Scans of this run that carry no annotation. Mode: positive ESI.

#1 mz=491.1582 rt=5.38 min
105.033 = 8%; 149.059 = 16%; 267.053 = 5%; 334.095 = 100%; 335.098 = 9%; 371.079 = 9%; 475.106 = 11%; 476.108 = 5%; 488.327 = 17%; 489.325 = 5%

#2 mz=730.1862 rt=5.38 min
105.033 = 17%; 149.058 = 27%; 178.999 = 17%; 197.012 = 17%; 215.020 = 22%; 416.064 = 100%; 417.064 = 25%; 434.075 = 81%; 435.081 = 22%; 697.404 = 14%

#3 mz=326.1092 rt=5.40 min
105.032 = 18%; 145.102 = 9%; 149.059 = 40%; 267.265 = 16%; 280.260 = 19%; 281.261 = 9%; 285.278 = 18%; 303.289 = 15%; 305.158 = 9%; 326.105 = 100%

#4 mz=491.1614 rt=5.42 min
105.033 = 22%; 149.057 = 10%; 285.063 = 10%; 334.095 = 100%; 335.098 = 20%; 345.051 = 9%; 371.076 = 21%; 475.102 = 35%; 488.326 = 25%; 489.327 = 10%

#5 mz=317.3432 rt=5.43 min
105.032 = 40%; 106.035 = 11%; 149.059 = 100%; 150.061 = 13%

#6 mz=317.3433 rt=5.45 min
97.098 = 4%; 105.032 = 29%; 106.034 = 6%; 118.868 = 4%; 131.987 = 4%; 149.059 = 100%; 150.062 = 18%; 159.112 = 4%; 254.123 = 6%; 269.202 = 4%

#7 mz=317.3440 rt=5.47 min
105.032 = 36%; 107.084 = 9%; 109.102 = 14%; 149.059 = 100%; 150.063 = 41%; 165.128 = 8%; 245.227 = 11%; 253.252 = 8%; 263.236 = 11%; 279.238 = 8%

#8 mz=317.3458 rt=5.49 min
105.032 = 24%; 105.055 = 6%; 109.073 = 8%; 149.060 = 100%; 150.062 = 15%; 193.191 = 7%; 205.202 = 6%; 231.078 = 8%; 245.233 = 8%; 299.254 = 6%

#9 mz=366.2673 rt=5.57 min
183.056 = 18%; 189.120 = 17%; 195.964 = 18%; 210.029 = 18%; 225.145 = 19%; 232.146 = 21%; 249.165 = 21%; 348.248 = 28%; 357.226 = 18%; 366.263 = 100%

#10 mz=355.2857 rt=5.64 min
135.079 = 19%; 137.131 = 9%; 161.095 = 45%; 191.104 = 100%; 245.227 = 13%; 263.234 = 9%; 281.154 = 10%; 337.268 = 22%; 338.275 = 11%; 355.282 = 26%

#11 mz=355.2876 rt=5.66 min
107.046 = 13%; 119.080 = 8%; 135.081 = 11%; 161.097 = 23%; 191.105 = 100%; 245.226 = 15%; 263.236 = 18%; 337.275 = 12%; 338.273 = 13%; 353.132 = 10%

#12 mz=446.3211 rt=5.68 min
119.081 = 14%; 183.029 = 18%; 210.946 = 25%; 214.059 = 16%; 229.127 = 16%; 360.661 = 17%; 411.766 = 16%; 429.249 = 15%; 431.359 = 15%; 446.315 = 100%

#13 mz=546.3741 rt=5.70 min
199.145 = 8%; 340.179 = 9%; 372.256 = 10%; 391.204 = 8%; 473.367 = 8%; 503.314 = 11%; 504.309 = 15%; 543.325 = 12%; 544.312 = 14%; 546.367 = 100%

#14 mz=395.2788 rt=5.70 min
119.080 = 6%; 149.025 = 6%; 177.008 = 6%; 201.054 = 8%; 240.086 = 6%; 255.097 = 6%; 273.163 = 6%; 338.128 = 6%; 339.248 = 6%; 395.275 = 100%

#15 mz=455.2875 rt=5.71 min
107.082 = 8%; 115.979 = 8%; 219.174 = 13%; 261.137 = 8%; 265.153 = 11%; 266.108 = 26%; 267.162 = 11%; 310.172 = 15%; 434.064 = 8%; 455.285 = 100%

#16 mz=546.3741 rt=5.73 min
149.130 = 7%; 218.110 = 7%; 261.173 = 7%; 337.106 = 12%; 361.202 = 7%; 429.269 = 7%; 503.321 = 14%; 504.320 = 7%; 513.365 = 8%; 546.369 = 100%

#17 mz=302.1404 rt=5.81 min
105.032 = 17%; 125.095 = 5%; 128.985 = 4%; 163.075 = 100%; 164.078 = 14%; 251.203 = 6%; 271.156 = 5%; 275.089 = 4%; 285.282 = 6%; 294.919 = 5%

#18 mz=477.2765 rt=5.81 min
139.048 = 45%; 170.130 = 11%; 175.108 = 16%; 267.137 = 13%; 279.200 = 11%; 283.164 = 17%; 339.228 = 100%; 340.235 = 16%; 443.286 = 11%; 477.282 = 23%

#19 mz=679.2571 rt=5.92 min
335.176 = 6%; 337.104 = 100%; 338.107 = 11%; 353.194 = 5%; 365.133 = 88%; 366.137 = 16%; 367.144 = 6%; 504.336 = 5%; 677.269 = 5%; 677.345 = 8%

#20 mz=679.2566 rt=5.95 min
232.131 = 10%; 319.111 = 9%; 337.104 = 100%; 338.106 = 37%; 351.198 = 10%; 365.137 = 76%; 366.139 = 42%; 437.267 = 10%; 452.240 = 10%; 671.368 = 10%

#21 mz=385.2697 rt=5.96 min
138.090 = 17%; 150.131 = 6%; 196.094 = 36%; 196.167 = 6%; 263.091 = 9%; 295.281 = 6%; 296.752 = 7%; 298.141 = 6%; 353.272 = 11%; 385.265 = 100%

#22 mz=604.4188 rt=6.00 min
221.133 = 10%; 245.068 = 10%; 295.223 = 10%; 307.220 = 10%; 337.103 = 19%; 561.352 = 37%; 562.362 = 11%; 597.451 = 11%; 602.339 = 11%; 604.410 = 100%

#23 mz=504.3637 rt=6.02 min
133.093 = 11%; 140.079 = 12%; 152.939 = 10%; 209.122 = 11%; 234.080 = 12%; 291.196 = 13%; 357.215 = 12%; 425.257 = 10%; 502.788 = 10%; 504.357 = 100%

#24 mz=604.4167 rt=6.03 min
99.080 = 3%; 293.216 = 5%; 331.207 = 4%; 365.132 = 4%; 389.256 = 4%; 561.360 = 20%; 562.367 = 4%; 563.373 = 4%; 601.453 = 7%; 604.411 = 100%

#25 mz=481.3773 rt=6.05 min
115.108 = 37%; 117.088 = 14%; 173.152 = 100%; 174.154 = 39%; 175.136 = 14%; 177.113 = 10%; 191.104 = 12%; 231.195 = 27%; 233.174 = 13%; 481.372 = 15%

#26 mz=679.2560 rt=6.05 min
105.036 = 13%; 181.103 = 10%; 212.062 = 10%; 271.022 = 10%; 319.186 = 21%; 325.314 = 12%; 337.103 = 66%; 357.218 = 10%; 365.133 = 100%; 568.313 = 10%

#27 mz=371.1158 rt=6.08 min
105.032 = 40%; 106.034 = 11%; 153.990 = 7%; 163.076 = 100%; 191.009 = 13%; 309.094 = 22%; 359.039 = 10%; 368.142 = 13%; 369.110 = 14%; 371.113 = 27%

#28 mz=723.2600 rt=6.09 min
381.107 = 100%; 382.112 = 20%; 383.110 = 8%; 721.465 = 14%

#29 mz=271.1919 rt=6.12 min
95.083 = 8%; 110.103 = 7%; 121.105 = 8%; 122.106 = 8%; 123.082 = 7%; 155.140 = 8%; 158.962 = 7%; 189.139 = 7%; 217.194 = 7%; 271.189 = 100%

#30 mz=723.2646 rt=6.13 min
101.063 = 4%; 177.111 = 3%; 197.023 = 3%; 365.134 = 5%; 381.108 = 100%; 382.110 = 26%; 383.105 = 16%; 384.109 = 7%; 704.458 = 3%; 721.450 = 5%

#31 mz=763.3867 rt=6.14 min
146.979 = 4%; 321.143 = 3%; 365.134 = 15%; 366.140 = 3%; 421.231 = 100%; 422.234 = 19%; 423.234 = 4%

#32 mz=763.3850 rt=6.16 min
146.985 = 16%; 169.105 = 8%; 221.049 = 14%; 340.244 = 10%; 365.134 = 20%; 366.135 = 20%; 419.191 = 8%; 421.232 = 100%; 422.231 = 30%; 423.095 = 14%

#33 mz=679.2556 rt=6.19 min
191.080 = 9%; 201.161 = 11%; 337.102 = 18%; 337.208 = 10%; 338.103 = 14%; 365.136 = 100%; 366.139 = 18%; 437.775 = 11%; 529.691 = 10%; 677.363 = 10%

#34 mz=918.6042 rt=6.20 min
227.199 = 85%; 321.930 = 43%; 339.936 = 53%; 341.933 = 69%; 431.940 = 33%; 433.943 = 36%; 565.962 = 34%; 677.972 = 100%; 789.993 = 46%; 918.602 = 33%

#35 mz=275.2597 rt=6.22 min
155.084 = 12%; 182.110 = 8%; 197.129 = 15%; 198.133 = 10%; 210.105 = 9%; 212.155 = 10%; 225.126 = 13%; 227.178 = 11%; 255.173 = 25%; 273.183 = 100%

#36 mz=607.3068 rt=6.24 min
143.088 = 8%; 184.095 = 8%; 205.088 = 9%; 208.097 = 8%; 279.050 = 8%; 335.124 = 100%; 336.125 = 21%; 337.101 = 12%; 474.371 = 8%; 604.807 = 9%

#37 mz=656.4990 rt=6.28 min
157.120 = 25%; 190.116 = 11%; 215.161 = 14%; 245.087 = 10%; 273.206 = 13%; 317.177 = 13%; 598.419 = 11%; 639.466 = 21%; 642.462 = 10%; 656.494 = 100%

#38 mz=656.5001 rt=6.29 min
157.121 = 34%; 175.130 = 9%; 215.164 = 24%; 216.164 = 10%; 227.197 = 9%; 273.204 = 9%; 331.248 = 8%; 639.470 = 23%; 640.469 = 11%; 656.492 = 100%

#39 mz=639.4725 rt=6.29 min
99.078 = 17%; 115.073 = 17%; 157.121 = 98%; 158.126 = 13%; 175.129 = 18%; 215.164 = 29%; 233.180 = 14%; 273.201 = 22%; 365.135 = 100%; 508.238 = 11%

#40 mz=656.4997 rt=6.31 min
157.121 = 29%; 158.125 = 6%; 215.163 = 19%; 216.163 = 7%; 227.200 = 10%; 233.170 = 9%; 273.206 = 11%; 639.462 = 13%; 640.471 = 10%; 656.495 = 100%

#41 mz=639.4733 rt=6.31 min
117.090 = 21%; 157.121 = 100%; 158.122 = 26%; 175.132 = 18%; 215.162 = 51%; 227.201 = 26%; 233.176 = 16%; 365.133 = 54%; 366.132 = 13%; 637.366 = 14%

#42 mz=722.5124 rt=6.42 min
255.233 = 14%; 291.233 = 12%; 365.132 = 9%; 379.146 = 11%; 380.150 = 15%; 470.960 = 9%; 517.815 = 9%; 705.472 = 19%; 706.483 = 13%; 722.505 = 100%

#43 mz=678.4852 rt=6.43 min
133.086 = 18%; 177.117 = 18%; 267.228 = 12%; 283.262 = 13%; 335.264 = 10%; 337.100 = 21%; 365.136 = 24%; 661.449 = 37%; 663.417 = 10%; 678.479 = 100%

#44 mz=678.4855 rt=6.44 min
267.222 = 14%; 292.234 = 14%; 337.099 = 34%; 365.131 = 63%; 366.140 = 14%; 641.348 = 15%; 661.449 = 41%; 662.468 = 17%; 663.467 = 17%; 678.478 = 100%

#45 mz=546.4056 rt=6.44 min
291.232 = 17%; 335.262 = 12%; 360.206 = 10%; 403.234 = 18%; 504.041 = 10%; 529.370 = 100%; 530.370 = 23%; 531.371 = 10%; 544.375 = 10%; 546.399 = 53%

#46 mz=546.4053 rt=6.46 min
107.082 = 13%; 121.065 = 15%; 133.081 = 11%; 165.087 = 13%; 207.132 = 13%; 403.235 = 20%; 529.372 = 76%; 530.375 = 30%; 544.339 = 16%; 546.400 = 100%

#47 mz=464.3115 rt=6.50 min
109.098 = 16%; 144.075 = 20%; 168.096 = 16%; 175.067 = 16%; 177.111 = 25%; 202.962 = 15%; 240.098 = 18%; 402.181 = 16%; 418.223 = 19%; 464.305 = 100%

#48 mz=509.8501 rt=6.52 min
221.136 = 13%; 243.154 = 12%; 429.320 = 49%; 498.854 = 37%; 499.357 = 23%; 501.341 = 18%; 507.328 = 29%; 507.371 = 100%; 507.871 = 24%; 509.846 = 50%

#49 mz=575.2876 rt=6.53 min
142.937 = 7%; 163.073 = 9%; 195.055 = 4%; 199.093 = 4%; 455.332 = 6%; 494.310 = 4%; 495.330 = 6%; 496.418 = 4%; 573.361 = 5%; 575.282 = 100%

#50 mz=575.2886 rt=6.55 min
105.031 = 15%; 142.935 = 8%; 149.060 = 6%; 163.076 = 8%; 195.146 = 6%; 471.329 = 7%; 472.337 = 7%; 496.396 = 6%; 496.414 = 6%; 575.282 = 100%

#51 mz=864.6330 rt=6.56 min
133.083 = 7%; 227.208 = 7%; 283.317 = 7%; 301.268 = 7%; 483.893 = 7%; 509.376 = 7%; 809.541 = 9%; 847.584 = 10%; 861.615 = 7%; 864.624 = 100%

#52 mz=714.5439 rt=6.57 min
115.072 = 8%; 157.121 = 25%; 215.162 = 25%; 216.168 = 6%; 233.173 = 6%; 273.205 = 7%; 291.210 = 8%; 697.507 = 15%; 699.522 = 6%; 714.534 = 100%

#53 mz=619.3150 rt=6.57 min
142.938 = 12%; 239.087 = 4%; 265.103 = 5%; 277.164 = 5%; 345.240 = 5%; 499.362 = 19%; 500.365 = 7%; 599.455 = 7%; 616.480 = 5%; 619.310 = 100%

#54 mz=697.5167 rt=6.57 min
133.086 = 16%; 157.122 = 100%; 158.122 = 18%; 215.163 = 47%; 233.172 = 26%; 273.199 = 18%; 283.263 = 12%; 291.220 = 13%; 349.252 = 13%; 685.515 = 12%

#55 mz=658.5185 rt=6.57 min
133.088 = 15%; 160.119 = 9%; 232.119 = 10%; 315.290 = 13%; 353.209 = 13%; 557.342 = 11%; 561.398 = 24%; 639.414 = 14%; 641.478 = 16%; 658.511 = 100%

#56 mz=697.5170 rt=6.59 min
115.075 = 16%; 117.089 = 14%; 157.121 = 100%; 158.125 = 15%; 215.163 = 40%; 233.175 = 18%; 273.204 = 25%; 283.261 = 16%; 693.470 = 14%; 694.480 = 54%

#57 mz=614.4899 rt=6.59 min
117.090 = 8%; 173.153 = 16%; 174.156 = 13%; 221.136 = 9%; 231.194 = 33%; 337.104 = 8%; 358.245 = 9%; 597.458 = 35%; 598.458 = 17%; 614.482 = 100%

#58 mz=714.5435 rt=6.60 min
157.121 = 29%; 175.130 = 5%; 215.162 = 25%; 216.166 = 4%; 273.206 = 8%; 331.251 = 6%; 677.438 = 3%; 697.509 = 10%; 698.513 = 7%; 714.535 = 100%

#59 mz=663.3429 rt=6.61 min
142.937 = 7%; 239.084 = 5%; 266.099 = 5%; 309.127 = 5%; 543.385 = 30%; 544.386 = 9%; 563.401 = 5%; 642.475 = 6%; 660.515 = 9%; 663.334 = 100%

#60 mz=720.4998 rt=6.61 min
102.065 = 3%; 199.124 = 3%; 389.242 = 3%; 677.443 = 22%; 678.451 = 5%; 716.507 = 3%; 716.543 = 7%; 717.533 = 5%; 718.544 = 4%; 720.493 = 100%

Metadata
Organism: Homo sapiens
Acquired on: maXis
Material: skin swab
Dataset: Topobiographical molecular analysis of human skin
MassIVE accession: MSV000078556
